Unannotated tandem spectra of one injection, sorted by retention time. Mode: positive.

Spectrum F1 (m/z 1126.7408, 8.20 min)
strong (>30%): 86.0967 136.0758 1126.7417
medium (5-30%): 185.1650 213.1595

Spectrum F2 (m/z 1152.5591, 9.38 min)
strong (>30%): 474.1885 1152.5583
medium (5-30%): 152.0712 380.1818 1144.8918

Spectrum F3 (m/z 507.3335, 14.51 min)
strong (>30%): 104.1073 184.0732
medium (5-30%): 86.0969 125.0001

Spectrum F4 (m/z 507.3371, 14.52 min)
strong (>30%): 104.1072 184.0733
medium (5-30%): 86.0968 124.9999

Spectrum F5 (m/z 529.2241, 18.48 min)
strong (>30%): 389.2676 529.2216
medium (5-30%): 91.0541 103.0386 456.2303

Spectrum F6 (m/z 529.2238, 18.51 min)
strong (>30%): 389.2680 529.2216
medium (5-30%): 103.0386 456.2284
weak (<5%): 91.0548

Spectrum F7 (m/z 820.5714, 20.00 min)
strong (>30%): 104.1070 184.0729 820.5684
medium (5-30%): 132.1018
weak (<5%): 818.5977

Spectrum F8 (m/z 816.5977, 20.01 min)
strong (>30%): 104.1071 184.0733 816.5955
medium (5-30%): 132.1017 814.5817
weak (<5%): 146.9815 798.5854

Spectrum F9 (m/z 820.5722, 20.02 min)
strong (>30%): 104.1070 184.0730 820.5692
medium (5-30%): 132.1019
weak (<5%): 818.5997

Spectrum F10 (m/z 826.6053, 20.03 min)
strong (>30%): 184.0730
medium (5-30%): 104.1070 824.6479 826.5992

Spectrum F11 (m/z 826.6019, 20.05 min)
strong (>30%): 184.0734
medium (5-30%): 104.1072 824.6506 826.6011
weak (<5%): 132.1020

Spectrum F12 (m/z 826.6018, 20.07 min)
strong (>30%): 184.0733
medium (5-30%): 104.1072 824.6487 826.6010
weak (<5%): 86.0968

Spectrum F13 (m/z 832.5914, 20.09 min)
strong (>30%): 104.1070 132.1020 184.0733 832.5881
medium (5-30%): 220.0368 276.1439 706.4873 786.5530 830.5677
weak (<5%): 746.5184

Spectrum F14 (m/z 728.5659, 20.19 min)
strong (>30%): 104.1075 728.5663
medium (5-30%): 585.5253 726.5549
weak (<5%): 85.0291

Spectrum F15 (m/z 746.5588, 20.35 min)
strong (>30%): 104.1072 184.0733 746.5552
medium (5-30%): 132.1023
weak (<5%): 86.0968

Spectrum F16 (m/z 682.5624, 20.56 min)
strong (>30%): 85.0289 682.5598
medium (5-30%): 81.0700 145.0504

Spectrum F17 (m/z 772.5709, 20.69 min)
strong (>30%): 104.1073 132.1023 184.0735 772.5701
weak (<5%): 769.5883

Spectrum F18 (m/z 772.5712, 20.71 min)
strong (>30%): 104.1075 132.1020 184.0736 772.5702

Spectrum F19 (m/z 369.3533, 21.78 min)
strong (>30%): 74.0606 147.1176 369.3515

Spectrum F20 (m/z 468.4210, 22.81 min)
strong (>30%): 468.4202
medium (5-30%): 83.0859 97.1017
weak (<5%): 109.1018 147.1176

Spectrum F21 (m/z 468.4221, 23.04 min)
strong (>30%): 468.4204
medium (5-30%): 83.0863 97.1019
weak (<5%): 123.1181 147.1180

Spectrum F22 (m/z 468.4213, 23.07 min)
strong (>30%): 468.4204
medium (5-30%): 83.0861 97.1020
weak (<5%): 69.0703 123.1174

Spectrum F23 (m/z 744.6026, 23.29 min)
strong (>30%): 184.0736 744.6078
medium (5-30%): 460.4005

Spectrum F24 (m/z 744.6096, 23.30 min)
strong (>30%): 184.0734 744.6069
medium (5-30%): 460.3991
weak (<5%): 86.0967

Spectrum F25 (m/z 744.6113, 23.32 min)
strong (>30%): 184.0733 744.6068
medium (5-30%): 460.3996
weak (<5%): 86.0973

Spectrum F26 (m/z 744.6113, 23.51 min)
strong (>30%): 184.0737 460.4000 744.6115
weak (<5%): 86.0968

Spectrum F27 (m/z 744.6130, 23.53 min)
strong (>30%): 184.0741 460.4008 744.6094

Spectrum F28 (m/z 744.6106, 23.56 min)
strong (>30%): 184.0735 744.6073
medium (5-30%): 460.3989
weak (<5%): 86.0968

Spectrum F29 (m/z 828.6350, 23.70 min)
strong (>30%): 104.1074 184.0734 828.6314
medium (5-30%): 132.1018
weak (<5%): 826.5942

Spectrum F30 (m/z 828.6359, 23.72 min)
strong (>30%): 104.1074 184.0735 828.6325
medium (5-30%): 132.1022 826.5940

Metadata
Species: Orbicella faveolata
MS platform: impact II
Study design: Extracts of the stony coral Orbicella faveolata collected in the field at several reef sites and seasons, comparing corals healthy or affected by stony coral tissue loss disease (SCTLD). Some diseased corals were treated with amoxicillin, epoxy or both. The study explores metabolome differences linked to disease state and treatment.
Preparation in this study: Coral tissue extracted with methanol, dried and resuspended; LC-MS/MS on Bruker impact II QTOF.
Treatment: amoxicillin
Time: Summer
Material: coral tissue extract
Setting: ECA
Study: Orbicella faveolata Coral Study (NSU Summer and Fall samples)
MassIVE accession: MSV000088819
